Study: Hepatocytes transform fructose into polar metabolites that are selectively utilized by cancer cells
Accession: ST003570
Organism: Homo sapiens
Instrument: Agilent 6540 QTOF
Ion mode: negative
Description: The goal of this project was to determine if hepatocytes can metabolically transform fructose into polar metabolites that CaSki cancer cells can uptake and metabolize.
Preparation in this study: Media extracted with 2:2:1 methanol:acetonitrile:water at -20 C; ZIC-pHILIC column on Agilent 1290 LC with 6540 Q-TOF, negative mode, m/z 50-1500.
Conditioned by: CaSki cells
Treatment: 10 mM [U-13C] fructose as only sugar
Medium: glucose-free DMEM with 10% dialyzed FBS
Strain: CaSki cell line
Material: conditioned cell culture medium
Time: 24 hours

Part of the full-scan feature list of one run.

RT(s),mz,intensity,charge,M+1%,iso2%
107,560.879,4.9e3,-,-,-
115,115.003,3.5e3,-,-,-
118,244.915,2.5e3,-,-,-
123,165.058,4.8e3,-,-,-
126,90.020,4.4e3,-,-,-
126,284.271,2.2e3,-,-,-
127,294.985,3.6e3,-,-,-
127,87.010,3.4e3,-,-,-
127,114.021,3.4e3,-,-,-
128,149.997,3.8e4,-,-,-
128,337.909,2.6e4,-,-,-
128,117.030,5.9e3,-,-,-
128,244.988,4.3e3,-,-,-
128,194.991,3.6e3,-,-,-
129,339.907,1.1e4,1,6,-
129,206.085,1.1e4,-,-,-
129,310.881,5.5e3,-,-,-
129,350.875,4.1e3,-,-,-
129,260.887,4.0e3,-,-,-
129,366.849,3.0e3,-,-,-
129,416.846,2.9e3,-,-,-
129,304.872,2.0e3,-,-,-
130,248.976,1.9e5,1,3,-
130,204.984,6.6e4,1,7,6
130,391.009,2.1e4,-,-,-
130,182.934,2.1e4,1,4,-
130,415.028,1.8e4,1,28,-
130,182.990,1.5e4,-,-,-
130,204.916,1.4e4,-,-,-
130,431.001,1.2e4,1,27,-
130,496.974,1.1e4,-,-,-
130,114.937,1.1e4,-,-,-
130,480.999,9.2e3,-,-,-
130,244.911,7.6e3,-,-,-
130,112.987,6.9e3,-,-,-
130,536.968,6.8e3,-,-,-
130,288.967,5.8e3,-,-,-
130,220.890,5.4e3,-,-,-
130,520.992,5.3e3,-,-,-
130,184.967,4.7e3,-,-,-
